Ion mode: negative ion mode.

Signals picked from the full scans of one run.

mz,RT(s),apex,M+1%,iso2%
144.893,938,2.6e1,-,-
256.814,938,2.0e1,-,-
425.260,938,1.3e1,-,-
187.892,938,9.1e0,-,-
192.887,938,9.1e0,-,-
102.932,938,9.0e0,-,-
264.818,938,6.1e0,-,-
724.591,938,5.1e0,-,-
169.877,939,1.5e1,-,-
132.866,939,1.4e1,-,-
477.155,940,1.3e1,-,-
927.226,941,1.1e1,-,-
143.898,942,2.5e1,-,-
100.967,942,2.1e1,-,-
637.149,942,1.7e1,-,-
305.770,942,1.6e1,-,-
293.181,942,1.4e1,-,-
715.184,942,1.3e1,-,-
189.885,942,1.0e1,-,-
140.897,943,2.0e1,-,-
118.928,943,1.9e1,-,-
262.821,943,1.6e1,-,-
190.889,943,1.1e1,-,-
102.935,943,1.1e1,-,-
146.894,944,3.0e1,-,-
199.848,944,1.8e1,-,-
145.901,945,1.7e1,-,-
401.665,945,9.4e0,-,-
614.395,945,8.9e0,-,-
146.898,946,2.8e1,-,-
134.865,947,1.6e1,-,-
169.880,947,1.5e1,-,-
176.846,947,1.5e1,-,-
127.898,947,1.1e1,-,-
769.525,947,6.5e0,-,-
926.227,948,2.5e1,-,-
913.579,948,2.3e1,-,-
140.901,948,1.7e1,-,-
305.758,948,1.2e1,-,-
178.842,950,2.3e1,-,-
723.572,950,1.5e1,-,-
258.815,951,1.9e1,-,-
914.585,951,1.8e1,-,-
303.763,951,1.7e1,-,-
134.895,951,1.5e1,-,-
267.769,951,9.1e0,-,-
888.516,951,7.1e0,-,-
425.254,951,6.1e0,-,-
485.276,953,2.3e1,-,-
136.889,953,1.0e1,-,-
312.728,954,2.8e1,-,-
132.868,954,1.6e1,-,-
325.183,955,2.5e1,-,-
262.814,955,1.8e1,-,-
180.846,955,1.8e1,-,-
240.869,955,1.8e1,-,-
380.705,955,1.0e1,-,-
258.983,955,6.1e0,-,-
303.769,956,1.9e1,-,-
118.930,956,1.3e1,-,-
190.885,956,1.2e1,-,-
167.883,956,1.1e1,-,-
259.821,957,1.1e1,-,-
100.966,957,9.6e0,-,-
217.853,957,6.7e0,-,-
158.890,958,2.7e1,-,-
212.832,959,3.0e1,-,-
176.847,959,2.1e1,-,-
182.987,959,1.7e1,-,-
221.801,960,2.2e1,-,-
310.735,960,1.8e1,-,-
142.884,960,1.7e1,-,-
140.898,960,1.4e1,-,-
637.147,960,1.1e1,-,-
312.734,961,2.8e1,-,-
216.845,961,2.7e1,-,-
143.901,961,1.7e1,-,-
260.807,961,1.0e1,-,-
925.229,962,2.7e1,-,-
113.923,962,2.3e1,-,-
125.929,962,1.4e1,-,-
223.800,963,3.0e1,-,-
222.840,963,5.1e0,-,-
316.721,965,1.1e1,-,-
203.869,965,7.1e0,-,-
134.892,966,2.3e1,-,-
225.798,966,1.3e1,-,-
355.161,966,1.2e1,-,-
144.923,966,1.1e1,-,-
486.276,966,1.0e1,-,-
167.879,966,8.7e0,-,-
219.983,966,8.1e0,-,-
314.731,967,2.2e1,-,-
234.819,967,1.8e1,-,-
303.762,967,1.4e1,-,-
301.765,967,1.3e1,-,-
280.786,967,9.1e0,-,-
310.730,969,1.4e1,-,-
289.768,969,8.0e0,-,-
159.893,970,2.3e1,-,-
201.859,970,2.1e1,-,-
122.970,970,7.1e0,-,-
160.891,971,2.8e1,-,-
212.835,971,2.5e1,-,-
713.447,971,4.1e0,-,-
760.548,972,1.0e1,-,-
189.862,973,8.1e0,-,-
261.814,973,5.1e0,-,-
102.932,974,1.0e1,-,-
959.556,974,6.1e0,-,-
291.759,974,3.0e0,-,-
140.903,975,1.1e1,-,-
927.236,975,8.1e0,-,-
135.903,975,5.1e0,-,-
283.779,976,1.6e1,-,-
637.143,976,1.1e1,-,-
148.899,976,9.7e0,-,-
202.856,977,9.1e0,-,-
237.870,977,8.1e0,-,-
299.252,977,7.1e0,-,-
178.841,978,2.2e1,-,-
176.844,978,1.4e1,-,-
655.432,980,1.8e1,-,-
167.875,980,1.1e1,-,-
425.110,980,1.0e1,-,-
399.697,980,1.0e1,-,-
116.188,980,6.1e0,-,-
141.923,980,4.8e0,-,-
118.927,981,2.5e1,-,-
132.923,981,1.3e1,-,-
134.864,981,1.3e1,-,-
101.932,982,2.8e1,-,-
140.898,982,1.2e1,-,-
143.900,982,1.0e1,-,-
148.902,982,8.6e0,-,-
113.987,982,3.8e0,-,-
125.930,983,1.7e1,-,-
293.175,983,1.6e1,-,-
134.868,983,1.2e1,-,-
501.129,983,8.1e0,-,-
280.774,983,8.1e0,-,-
178.884,983,7.8e0,-,-
136.889,983,7.1e0,-,-
158.892,984,2.0e1,-,-
236.814,984,9.1e0,-,-
180.843,984,9.0e0,-,-
486.282,984,6.1e0,-,-
326.739,984,4.1e0,-,-
144.883,985,2.7e1,-,-
262.819,985,9.1e0,-,-
278.979,985,8.1e0,-,-
142.886,986,2.2e1,-,-
182.986,986,2.1e1,-,-
132.868,986,9.1e0,-,-
925.219,987,2.7e1,-,-
723.579,987,1.8e1,-,-
299.775,987,1.6e1,-,-
283.784,988,1.8e1,-,-
278.778,988,1.6e1,-,-
156.894,988,1.5e1,-,-
313.746,988,4.1e0,-,-
383.355,988,4.1e0,-,-
201.854,989,3.0e1,-,-
189.870,989,9.1e0,-,-
246.816,989,7.1e0,-,-
667.509,989,7.1e0,-,-
790.215,989,6.1e0,-,-
161.889,990,1.6e1,-,-
169.877,990,1.1e1,-,-
198.863,991,1.4e1,-,-
202.856,991,1.3e1,-,-
169.984,991,9.0e0,-,-
234.815,992,1.4e1,-,-
100.900,992,4.9e0,-,-
182.989,993,2.3e1,-,-
709.544,993,1.0e1,-,-
691.531,993,9.1e0,-,-
355.142,993,5.1e0,-,-
245.825,994,8.1e0,-,-
594.161,994,6.1e0,-,-
185.859,994,5.1e0,-,-
236.819,995,4.1e0,-,-
201.857,996,2.7e1,-,-
114.938,996,1.5e1,-,-
158.887,996,8.1e0,-,-
325.182,997,1.9e1,-,-
144.924,997,1.2e1,-,-
278.983,997,1.1e1,-,-
123.900,998,1.6e1,-,-
176.841,998,1.1e1,-,-
425.107,998,8.1e0,-,-
351.720,998,6.1e0,-,-
360.690,998,5.1e0,-,-
345.743,999,3.0e0,-,-
125.932,1000,1.6e1,-,-
485.277,1000,1.5e1,-,-
625.474,1000,6.1e0,-,-
710.581,1000,5.8e0,-,-
140.904,1000,4.1e0,-,-
100.968,1001,8.6e0,-,-
